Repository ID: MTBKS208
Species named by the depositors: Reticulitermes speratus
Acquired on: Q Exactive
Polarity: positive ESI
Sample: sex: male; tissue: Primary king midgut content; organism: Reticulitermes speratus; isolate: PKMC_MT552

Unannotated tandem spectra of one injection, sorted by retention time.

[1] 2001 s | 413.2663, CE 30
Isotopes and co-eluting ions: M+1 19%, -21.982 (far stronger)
{269.015, 100 / 311.061, 69 / 251.004, 56 / 226.966, 36 / 139.075, 24 / 105.883, 22 / 59.987, 22 / 133.177, 21 / 61.961, 20 / 52.923, 18}

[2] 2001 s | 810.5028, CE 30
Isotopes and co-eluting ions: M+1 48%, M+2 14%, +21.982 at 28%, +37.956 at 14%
{184.074, 100 / 207.978, 21 / 185.076, 9 / 207.997, 8 / 225.978, 8 / 86.097, 7 / 711.938, 5 / 554.607, 5 / 505.792, 5 / 159.878, 4 / 177.829, 4}

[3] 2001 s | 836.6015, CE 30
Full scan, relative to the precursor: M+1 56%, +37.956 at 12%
{184.074, 100 / 86.097, 6 / 222.090, 6 / 185.077, 4 / 59.074, 3 / 58.066, 3 / 125.000, 3 / 282.114, 2}

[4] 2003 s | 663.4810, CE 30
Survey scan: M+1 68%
{663.477, 100 / 57.071, 27 / 231.270, 21 / 250.316, 20 / 374.809, 19 / 131.094, 19 / 132.894, 17 / 58.936, 16 / 50.052, 16}

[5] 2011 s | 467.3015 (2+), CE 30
{89.061, 100 / 133.086, 79 / 177.112, 29 / 149.117, 15 / 87.045, 14 / 80.055, 10 / 73.029, 9 / 102.068, 9 / 124.081, 9 / 91.592, 9 / 107.071, 7 / 155.099, 6 / 309.190, 5 / 221.138, 5}

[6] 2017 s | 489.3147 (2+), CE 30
{89.061, 100 / 133.086, 94 / 177.113, 37 / 91.590, 18 / 87.045, 14 / 91.596, 14 / 149.118, 13 / 102.069, 12 / 221.139, 11 / 80.055, 9 / 327.254, 9 / 73.029, 9 / 124.081, 8 / 90.064, 6}

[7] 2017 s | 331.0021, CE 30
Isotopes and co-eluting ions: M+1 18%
{98.985, 100 / 159.042, 14 / 248.902, 9 / 176.989, 9 / 290.948, 7 / 247.902, 4 / 150.149, 4 / 161.164, 4 / 174.992, 4 / 60.036, 3}

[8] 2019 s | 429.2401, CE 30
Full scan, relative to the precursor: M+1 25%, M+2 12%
{91.590, 100 / 91.596, 66 / 87.881, 33 / 90.977, 32 / 106.210, 27}

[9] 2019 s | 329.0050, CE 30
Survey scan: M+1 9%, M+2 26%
{98.985, 100 / 159.042, 17 / 174.992, 9 / 184.970, 7 / 227.017, 4 / 176.990, 3}

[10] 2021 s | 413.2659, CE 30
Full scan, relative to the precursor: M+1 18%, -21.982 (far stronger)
{269.014, 100 / 251.003, 80 / 311.061, 72 / 413.264, 31 / 319.280, 29 / 177.793, 28 / 95.976, 24 / 52.980, 22 / 93.982, 22 / 73.033, 22 / 58.953, 21}

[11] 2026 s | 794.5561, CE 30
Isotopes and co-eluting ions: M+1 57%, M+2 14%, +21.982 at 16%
{495.401, 100 / 109.102, 85 / 496.409, 41 / 352.152, 40 / 71.086, 40 / 67.055, 36 / 192.003, 31 / 142.027, 27 / 171.066, 26 / 341.304, 24 / 278.116, 24 / 146.982, 22 / 423.346, 21 / 334.144, 21}

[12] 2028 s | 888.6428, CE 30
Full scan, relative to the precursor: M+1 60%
{109.102, 100 / 67.055, 60 / 173.117, 47 / 81.071, 36 / 153.854, 34 / 155.106, 34 / 97.101, 33 / 105.860, 32 / 252.211, 30}

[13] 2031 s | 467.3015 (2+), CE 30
{89.061, 100 / 133.086, 82 / 177.112, 27 / 149.118, 19 / 124.081, 13 / 221.139, 12 / 87.045, 11 / 73.029, 9 / 91.594, 9 / 80.055, 8 / 107.071, 8 / 472.843, 5 / 146.094, 5 / 622.019, 5}

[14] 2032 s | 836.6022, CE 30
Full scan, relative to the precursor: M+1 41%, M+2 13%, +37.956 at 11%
{184.074, 100 / 86.097, 8 / 222.090, 7 / 593.508, 3 / 671.091, 3 / 125.001, 3 / 312.164, 3 / 505.823, 3 / 58.066, 3 / 176.193, 2 / 60.082, 2}

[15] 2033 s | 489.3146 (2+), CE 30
{89.061, 100 / 133.086, 85 / 177.113, 24 / 91.594, 16 / 87.045, 14 / 149.118, 12 / 124.081, 11 / 73.029, 10 / 80.055, 10 / 102.068, 9 / 327.252, 8 / 107.071, 7 / 134.090, 7 / 120.871, 6}

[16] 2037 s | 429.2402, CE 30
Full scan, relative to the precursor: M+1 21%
{327.079, 100 / 90.978, 65 / 127.916, 53 / 58.952, 41}

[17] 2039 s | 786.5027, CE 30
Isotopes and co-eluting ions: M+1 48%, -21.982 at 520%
{184.073, 100 / 786.501, 43 / 167.981, 23 / 185.077, 19 / 441.238, 13 / 327.227, 11 / 325.213, 10 / 185.992, 9 / 504.249, 8 / 626.314, 8 / 609.594, 8 / 607.553, 7 / 328.226, 7}

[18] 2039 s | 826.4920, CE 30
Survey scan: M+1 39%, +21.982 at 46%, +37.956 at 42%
{473.198, 100 / 475.212, 97 / 515.243, 71 / 457.201, 46 / 337.204, 38 / 455.187, 35 / 517.260, 32 / 476.213, 30 / 669.949, 30 / 654.128, 27 / 739.831, 26 / 74.895, 24 / 298.374, 24 / 397.102, 24}

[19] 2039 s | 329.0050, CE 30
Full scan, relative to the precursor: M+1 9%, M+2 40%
{98.985, 100 / 159.042, 15 / 174.992, 10 / 184.970, 6 / 176.990, 5 / 227.017, 4 / 235.050, 2}

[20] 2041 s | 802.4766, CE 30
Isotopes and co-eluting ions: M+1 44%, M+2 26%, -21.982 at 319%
{802.472, 100 / 385.801, 32 / 645.011, 31 / 190.950, 28 / 117.142, 26 / 153.037, 26 / 466.124, 25 / 123.135, 24 / 130.145, 22}

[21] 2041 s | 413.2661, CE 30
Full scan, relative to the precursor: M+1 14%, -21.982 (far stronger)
{269.013, 100 / 311.062, 52 / 251.004, 44 / 413.266, 42 / 301.142, 30 / 226.968, 23 / 277.312, 17}

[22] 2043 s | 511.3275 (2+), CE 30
{89.061, 100 / 133.086, 85 / 177.113, 30 / 91.591, 30 / 87.045, 15 / 265.168, 11 / 102.067, 11 / 130.756, 10 / 115.655, 10 / 518.440, 10 / 199.127, 9 / 84.872, 9 / 142.652, 9 / 164.654, 9}

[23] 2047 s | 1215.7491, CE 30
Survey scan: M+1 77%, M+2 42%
{1215.746, 100 / 135.087, 8 / 452.278, 6 / 230.242, 6 / 98.058, 5 / 93.972, 5 / 135.077, 5}

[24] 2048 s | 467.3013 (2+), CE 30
{89.061, 100 / 133.086, 78 / 177.113, 32 / 87.045, 16 / 73.029, 14 / 149.118, 11 / 102.068, 11 / 80.055, 9 / 124.081, 9 / 91.595, 8 / 155.100, 6 / 107.071, 6 / 131.071, 6 / 175.097, 5}

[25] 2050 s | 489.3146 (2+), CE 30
{89.061, 100 / 133.086, 89 / 177.113, 30 / 87.045, 19 / 91.595, 15 / 327.253, 13 / 80.055, 11 / 149.118, 11 / 124.081, 10 / 73.029, 10 / 221.139, 7 / 183.981, 7 / 102.068, 7 / 155.099, 7}

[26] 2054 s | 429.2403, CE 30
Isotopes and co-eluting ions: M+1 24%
{327.077, 100 / 90.977, 99 / 170.086, 75 / 200.117, 66}

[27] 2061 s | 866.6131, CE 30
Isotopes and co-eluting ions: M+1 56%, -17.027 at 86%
{71.086, 100 / 85.102, 67 / 589.555, 36 / 486.241, 16 / 263.123, 15}

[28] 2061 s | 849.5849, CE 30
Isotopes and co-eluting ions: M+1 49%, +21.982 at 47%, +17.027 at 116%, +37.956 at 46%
{71.087, 100 / 85.102, 90 / 363.954, 23 / 241.958, 21 / 746.828, 21 / 94.081, 16 / 108.002, 15}

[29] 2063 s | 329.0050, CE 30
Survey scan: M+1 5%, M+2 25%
{98.985, 100 / 159.042, 18 / 174.993, 9 / 184.970, 6 / 176.990, 5 / 227.017, 3}

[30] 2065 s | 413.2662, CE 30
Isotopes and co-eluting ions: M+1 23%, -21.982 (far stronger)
{269.015, 100 / 311.061, 61 / 251.004, 60 / 413.267, 40 / 403.258, 27 / 226.967, 26 / 396.818, 25 / 236.807, 22 / 314.350, 22 / 381.099, 21}

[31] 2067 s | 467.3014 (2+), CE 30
{89.061, 100 / 133.086, 85 / 177.112, 31 / 87.045, 14 / 73.029, 14 / 102.068, 11 / 149.118, 10 / 199.126, 9 / 155.100, 8 / 221.139, 7 / 107.071, 7 / 124.081, 7 / 91.595, 6 / 283.175, 6}

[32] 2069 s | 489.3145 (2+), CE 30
{133.086, 100 / 89.061, 91 / 177.113, 32 / 91.592, 19 / 87.045, 17 / 149.117, 17 / 102.068, 14 / 73.029, 13 / 80.055, 10 / 134.090, 8 / 786.701, 8 / 107.071, 8 / 221.140, 7 / 426.976, 6}

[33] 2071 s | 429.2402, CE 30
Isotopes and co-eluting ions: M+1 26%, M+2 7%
{327.078, 100 / 177.195, 57 / 90.978, 53 / 53.929, 41 / 50.959, 35}

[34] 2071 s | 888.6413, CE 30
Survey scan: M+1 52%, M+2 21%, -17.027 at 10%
{109.102, 100 / 67.055, 56 / 127.113, 31 / 561.680, 31 / 206.791, 29 / 641.762, 29}

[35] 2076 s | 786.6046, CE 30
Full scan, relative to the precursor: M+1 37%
{184.074, 100 / 109.102, 10 / 67.055, 9 / 439.347, 5 / 81.071, 5 / 198.867, 4 / 125.000, 4 / 185.078, 4 / 182.915, 3 / 127.156, 3 / 112.150, 3 / 92.009, 3}

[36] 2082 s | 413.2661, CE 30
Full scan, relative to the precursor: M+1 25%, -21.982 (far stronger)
{269.014, 100 / 251.004, 61 / 311.062, 51 / 324.364, 23 / 210.059, 21 / 138.074, 19 / 81.908, 18}

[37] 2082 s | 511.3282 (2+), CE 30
{89.060, 100 / 133.086, 79 / 177.113, 38 / 91.594, 16 / 149.118, 16 / 140.052, 12 / 80.055, 11 / 288.191, 11 / 146.095, 11 / 911.214, 11 / 542.817, 10 / 863.977, 10 / 87.045, 10 / 231.839, 10}

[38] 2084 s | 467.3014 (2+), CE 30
{89.061, 100 / 133.086, 92 / 177.112, 35 / 149.118, 18 / 91.595, 14 / 87.045, 14 / 102.068, 12 / 73.029, 11 / 80.055, 10 / 107.071, 9 / 124.081, 8 / 221.139, 8 / 155.100, 7 / 131.071, 7}

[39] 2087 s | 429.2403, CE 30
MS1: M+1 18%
{90.977, 100 / 327.079, 94 / 201.940, 68 / 71.897, 53}

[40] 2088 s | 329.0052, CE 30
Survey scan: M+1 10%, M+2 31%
{98.985, 100 / 159.042, 16 / 184.970, 8 / 174.993, 7 / 227.018, 4}

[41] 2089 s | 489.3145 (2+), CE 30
{89.061, 100 / 133.086, 88 / 177.112, 28 / 87.045, 19 / 91.591, 17 / 73.029, 13 / 102.068, 11 / 149.118, 10 / 221.139, 9 / 327.254, 9 / 134.090, 9 / 155.099, 8 / 327.200, 7 / 89.777, 6}

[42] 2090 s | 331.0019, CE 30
{98.985, 100 / 159.042, 12 / 176.990, 10 / 248.902, 8 / 265.915, 6 / 289.952, 6 / 174.993, 4 / 266.911, 4 / 161.849, 3 / 73.106, 3}

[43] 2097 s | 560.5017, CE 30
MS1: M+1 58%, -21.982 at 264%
{560.507, 100 / 312.116, 24 / 455.304, 21 / 182.847, 19 / 56.989, 17 / 75.914, 16}

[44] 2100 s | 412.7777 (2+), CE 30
{91.592, 100 / 339.221, 64 / 504.347, 62 / 381.269, 41 / 321.213, 20 / 505.348, 19 / 625.124, 18 / 86.098, 18 / 716.015, 16 / 445.274, 14 / 94.677, 14 / 101.421, 14 / 291.899, 13 / 71.044, 13}

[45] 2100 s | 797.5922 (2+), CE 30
{184.074, 100 / 625.515, 19 / 146.982, 18 / 808.585, 9 / 749.513, 9 / 626.521, 8 / 504.347, 7 / 603.533, 7 / 809.590, 6 / 162.955, 5 / 185.077, 5 / 786.608, 5 / 604.544, 4 / 125.000, 4}

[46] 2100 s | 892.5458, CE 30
{146.983, 100 / 162.956, 80 / 86.097, 71 / 625.517, 51 / 603.538, 43 / 504.349, 34 / 749.507, 25 / 765.478, 24 / 472.162, 23 / 289.896, 21 / 369.683, 21 / 305.822, 19 / 624.867, 19 / 252.752, 18}

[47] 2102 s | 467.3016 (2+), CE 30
{89.061, 100 / 133.087, 81 / 177.113, 29 / 87.045, 14 / 73.029, 13 / 149.118, 13 / 91.591, 8 / 124.081, 7 / 102.068, 7 / 91.597, 7 / 90.064, 6 / 199.126, 5 / 80.055, 5 / 238.377, 5}

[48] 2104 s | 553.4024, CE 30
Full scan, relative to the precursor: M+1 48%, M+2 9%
{180.056, 100 / 84.064, 82 / 159.838, 81 / 165.153, 74 / 82.872, 65}

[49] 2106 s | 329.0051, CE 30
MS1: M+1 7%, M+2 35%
{98.985, 100 / 159.042, 17 / 174.993, 7 / 184.971, 6 / 176.990, 3}

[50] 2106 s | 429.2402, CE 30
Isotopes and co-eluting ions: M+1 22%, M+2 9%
{204.773, 100 / 90.977, 80 / 117.951, 67 / 115.118, 67 / 340.774, 67 / 50.929, 47}

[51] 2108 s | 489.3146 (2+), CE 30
{89.061, 100 / 133.087, 79 / 207.102, 61 / 177.112, 28 / 91.591, 15 / 87.045, 13 / 102.068, 12 / 155.099, 11 / 149.118, 10 / 80.055, 10 / 473.401, 9 / 327.254, 9 / 73.029, 9 / 124.081, 9}

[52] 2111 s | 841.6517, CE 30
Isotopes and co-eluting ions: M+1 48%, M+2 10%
{109.102, 100 / 67.055, 97 / 494.382, 68 / 81.071, 67 / 95.086, 51 / 467.372, 48 / 256.156, 40 / 261.750, 38 / 257.184, 36 / 462.566, 35 / 583.399, 33 / 71.086, 32 / 132.928, 32 / 578.659, 32}

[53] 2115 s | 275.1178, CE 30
{185.117, 100 / 174.021, 82 / 148.989, 73 / 165.992, 65 / 191.036, 63 / 163.976, 57 / 147.065, 51 / 245.175, 51 / 206.024, 49 / 259.191, 45 / 145.966, 44 / 147.982, 39 / 208.039, 38 / 175.977, 33}

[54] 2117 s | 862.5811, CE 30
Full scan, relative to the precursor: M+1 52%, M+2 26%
{445.475, 100 / 344.115, 85 / 205.975, 85 / 155.192, 82 / 199.904, 81 / 60.966, 61}

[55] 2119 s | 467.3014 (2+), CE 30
{89.061, 100 / 133.086, 83 / 177.113, 27 / 91.593, 24 / 149.118, 13 / 87.045, 13 / 73.029, 12 / 80.055, 10 / 102.068, 9 / 124.081, 7 / 73.066, 4 / 134.090, 4 / 178.115, 4 / 539.964, 4}

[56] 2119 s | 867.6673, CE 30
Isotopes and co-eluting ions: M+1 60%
{109.102, 100 / 69.071, 36 / 67.055, 32 / 227.128, 26 / 68.058, 22 / 317.358, 22 / 115.011, 19 / 68.883, 18}

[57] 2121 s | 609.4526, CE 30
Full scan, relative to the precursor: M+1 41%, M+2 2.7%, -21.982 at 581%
{341.212, 100 / 355.070, 33 / 91.058, 16 / 342.216, 16 / 239.096, 16 / 609.451, 15 / 299.062, 15 / 285.009, 13 / 73.048, 9 / 341.250, 8 / 415.126, 7 / 167.056, 7 / 291.231, 6 / 89.060, 6}

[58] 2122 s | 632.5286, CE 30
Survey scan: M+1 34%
{105.001, 100 / 57.071, 38 / 71.086, 31 / 85.102, 27 / 147.048, 21 / 373.243, 18 / 462.703, 15 / 607.543, 14 / 165.058, 14 / 295.692, 13 / 77.007, 13 / 111.117, 13 / 385.263, 12 / 83.086, 12}

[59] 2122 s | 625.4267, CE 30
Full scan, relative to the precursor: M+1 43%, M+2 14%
{625.427, 100 / 365.681, 62 / 155.174, 61 / 273.842, 57 / 109.084, 54 / 245.741, 54}

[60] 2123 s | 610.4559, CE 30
{341.212, 100 / 342.216, 36 / 91.059, 36 / 355.072, 35 / 285.009, 34 / 239.097, 29 / 356.071, 22 / 299.061, 19 / 73.048, 16 / 418.997, 15 / 610.448, 15 / 149.046, 10 / 343.213, 9 / 167.056, 9}

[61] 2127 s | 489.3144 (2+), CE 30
{89.061, 100 / 133.086, 72 / 177.113, 22 / 87.045, 17 / 91.596, 17 / 149.118, 14 / 91.589, 10 / 102.068, 9 / 73.029, 8 / 155.101, 8 / 327.253, 7 / 207.102, 7 / 221.139, 7 / 80.055, 6}

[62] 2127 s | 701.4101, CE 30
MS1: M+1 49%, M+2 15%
{701.412, 100 / 77.936, 6 / 244.840, 5 / 159.064, 4 / 632.187, 4 / 690.342, 4 / 217.190, 4 / 137.059, 4 / 417.185, 3}

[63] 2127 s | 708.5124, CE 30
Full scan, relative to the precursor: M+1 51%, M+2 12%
{495.267, 100 / 551.329, 61 / 607.392, 36 / 496.271, 28 / 552.333, 24 / 439.205, 23 / 608.401, 16 / 555.324, 7 / 663.451, 7 / 440.208, 6 / 383.143, 5 / 55.030, 5 / 611.391, 4 / 57.071, 4}

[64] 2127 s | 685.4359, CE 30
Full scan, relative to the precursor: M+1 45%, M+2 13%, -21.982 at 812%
{685.437, 100 / 493.393, 5 / 91.058, 3 / 109.102, 3 / 359.030, 3 / 360.031, 3 / 95.086, 2 / 653.293, 1}

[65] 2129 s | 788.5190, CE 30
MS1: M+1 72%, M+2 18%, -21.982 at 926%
{184.074, 100 / 185.077, 17 / 788.519, 12 / 127.073, 10 / 86.097, 7 / 167.980, 7 / 441.238, 6 / 327.227, 4 / 186.079, 4 / 506.266, 4 / 185.991, 3 / 463.221, 3 / 60.082, 2 / 125.000, 2}

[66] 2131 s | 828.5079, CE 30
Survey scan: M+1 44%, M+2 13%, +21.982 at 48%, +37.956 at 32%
{475.214, 100 / 517.261, 65 / 457.203, 29 / 476.218, 23 / 339.225, 21 / 518.264, 20 / 783.504, 17 / 782.498, 16 / 339.290, 14 / 197.984, 13 / 321.211, 12 / 381.267, 12 / 500.247, 11 / 444.218, 10}

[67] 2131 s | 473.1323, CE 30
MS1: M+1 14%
{473.134, 100 / 103.065, 85 / 218.978, 79 / 175.023, 72 / 74.934, 67 / 144.980, 67 / 65.055, 66}

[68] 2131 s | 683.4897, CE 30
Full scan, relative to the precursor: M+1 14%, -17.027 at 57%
{497.274, 100 / 496.271, 65 / 553.337, 62 / 554.339, 34 / 498.276, 29 / 609.400, 28 / 440.207, 27 / 552.331, 26 / 441.208, 25 / 359.029, 15 / 610.403, 11 / 495.265, 9 / 91.058, 8 / 608.396, 8}

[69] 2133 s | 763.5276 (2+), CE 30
{603.538, 100 / 184.074, 99 / 520.400, 96 / 475.216, 83 / 598.219, 76 / 109.102, 70 / 464.337, 55 / 517.258, 52 / 339.289, 51 / 555.182, 51 / 604.534, 46 / 547.473, 42 / 121.101, 38 / 875.437, 37}

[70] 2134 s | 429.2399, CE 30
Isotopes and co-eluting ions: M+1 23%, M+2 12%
{327.080, 100 / 338.744, 79 / 204.133, 78 / 129.034, 67}

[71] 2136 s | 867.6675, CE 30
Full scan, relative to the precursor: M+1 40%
{109.102, 100 / 644.838, 44 / 67.055, 44 / 102.992, 40 / 112.028, 39 / 77.034, 36 / 105.886, 33 / 76.927, 33 / 137.875, 33 / 103.108, 32}

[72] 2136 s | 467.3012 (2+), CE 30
{89.061, 100 / 133.087, 88 / 177.112, 33 / 102.068, 16 / 87.045, 15 / 149.118, 14 / 91.592, 13 / 73.029, 8 / 134.090, 8 / 124.081, 7 / 221.139, 7 / 155.099, 7 / 80.055, 6 / 107.071, 6}

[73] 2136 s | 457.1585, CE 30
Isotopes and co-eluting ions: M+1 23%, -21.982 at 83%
{457.159, 100 / 337.365, 5 / 190.817, 5 / 117.044, 5 / 58.937, 4}

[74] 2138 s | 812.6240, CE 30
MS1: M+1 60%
{184.074, 100 / 109.102, 37 / 207.998, 25 / 67.055, 17 / 440.747, 12 / 332.778, 11 / 95.087, 10 / 575.931, 10 / 351.660, 10 / 397.160, 9 / 440.879, 8}

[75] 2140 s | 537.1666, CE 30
{282.279, 100 / 299.062, 26 / 281.295, 19 / 299.306, 17 / 167.056, 12 / 300.064, 11 / 301.060, 9 / 91.058, 8 / 344.977, 5 / 149.045, 4 / 239.096, 4 / 341.108, 4 / 415.038, 3 / 282.247, 3}

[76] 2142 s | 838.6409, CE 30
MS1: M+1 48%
{109.102, 100 / 67.055, 40 / 493.388, 39 / 81.071, 36 / 405.454, 26 / 333.384, 26 / 219.967, 26 / 131.902, 22}

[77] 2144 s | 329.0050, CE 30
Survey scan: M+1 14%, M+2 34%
{98.985, 100 / 159.042, 16 / 174.993, 9 / 184.969, 8 / 176.990, 4 / 227.017, 3}

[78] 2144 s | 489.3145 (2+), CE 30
{89.061, 100 / 133.086, 94 / 177.112, 28 / 87.045, 23 / 102.068, 15 / 80.055, 14 / 73.029, 12 / 149.118, 12 / 91.592, 11 / 155.099, 10 / 327.252, 10 / 221.139, 9 / 313.718, 7 / 199.125, 6}

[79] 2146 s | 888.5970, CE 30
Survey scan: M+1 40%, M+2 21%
{429.982, 100 / 370.104, 94 / 304.696, 87 / 130.013, 76}

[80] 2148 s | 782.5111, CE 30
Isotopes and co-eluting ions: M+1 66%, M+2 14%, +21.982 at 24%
{179.983, 100 / 136.941, 25 / 224.847, 23 / 103.858, 22 / 65.886, 20 / 76.965, 19}

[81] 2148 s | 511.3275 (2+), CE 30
{89.061, 100 / 133.086, 75 / 91.593, 36 / 177.113, 29 / 87.045, 13 / 102.068, 12 / 80.055, 11 / 339.048, 10 / 92.065, 10 / 149.119, 9 / 97.170, 8}

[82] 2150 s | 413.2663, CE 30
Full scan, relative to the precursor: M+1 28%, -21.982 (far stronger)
{269.014, 100 / 311.061, 72 / 251.005, 61 / 413.272, 32 / 134.056, 19 / 152.196, 19 / 207.757, 18 / 258.062, 18 / 83.880, 17}

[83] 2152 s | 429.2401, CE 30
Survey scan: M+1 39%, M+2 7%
{327.078, 100 / 268.907, 75 / 290.105, 64 / 76.885, 52}

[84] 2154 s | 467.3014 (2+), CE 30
{89.061, 100 / 133.086, 74 / 177.113, 29 / 87.045, 16 / 91.592, 14 / 149.118, 12 / 73.029, 12 / 80.055, 11 / 102.068, 10 / 107.071, 9 / 124.081, 9 / 155.099, 8 / 221.138, 8 / 90.064, 7}

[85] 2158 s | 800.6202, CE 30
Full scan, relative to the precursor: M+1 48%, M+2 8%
{184.073, 100 / 109.102, 7 / 453.360, 6 / 627.514, 5 / 419.001, 5 / 86.098, 4 / 551.302, 4 / 407.143, 4 / 95.086, 4 / 333.004, 4 / 67.055, 4 / 441.907, 4 / 463.086, 4 / 84.878, 4}

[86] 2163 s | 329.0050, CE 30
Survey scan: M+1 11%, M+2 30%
{98.985, 100 / 159.042, 15 / 174.992, 9 / 184.970, 8 / 176.989, 3 / 227.016, 3}

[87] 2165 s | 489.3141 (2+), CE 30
{89.060, 100 / 133.086, 93 / 91.592, 38 / 177.113, 30 / 87.045, 12 / 149.118, 11 / 102.068, 10 / 221.138, 9 / 107.070, 8 / 124.081, 8 / 73.029, 8 / 146.094, 8 / 134.090, 7 / 327.253, 7}

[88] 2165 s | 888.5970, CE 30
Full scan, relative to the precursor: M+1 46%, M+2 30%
{870.441, 100 / 547.332, 90 / 224.956, 81 / 222.863, 81 / 447.662, 76 / 464.799, 76 / 214.818, 72 / 66.056, 62}

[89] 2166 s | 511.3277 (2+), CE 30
{89.060, 100 / 133.086, 93 / 91.591, 39 / 177.113, 31 / 87.045, 17 / 91.597, 15 / 149.117, 14 / 221.139, 13 / 131.070, 12 / 73.029, 11 / 484.480, 11 / 686.143, 11 / 438.875, 11 / 468.721, 11}

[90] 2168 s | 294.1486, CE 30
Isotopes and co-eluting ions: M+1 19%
{130.979, 100 / 148.990, 64 / 191.036, 48 / 139.073, 44 / 96.922, 42 / 90.948, 41 / 127.073, 27 / 165.993, 23 / 132.995, 22 / 149.023, 21 / 208.039, 16 / 233.083, 15 / 151.073, 14 / 163.977, 13}

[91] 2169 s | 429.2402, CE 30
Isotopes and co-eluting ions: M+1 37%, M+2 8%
{327.079, 100 / 253.288, 59 / 268.153, 50 / 131.961, 48 / 157.815, 47 / 326.096, 46 / 72.017, 46 / 146.939, 42 / 81.877, 40}
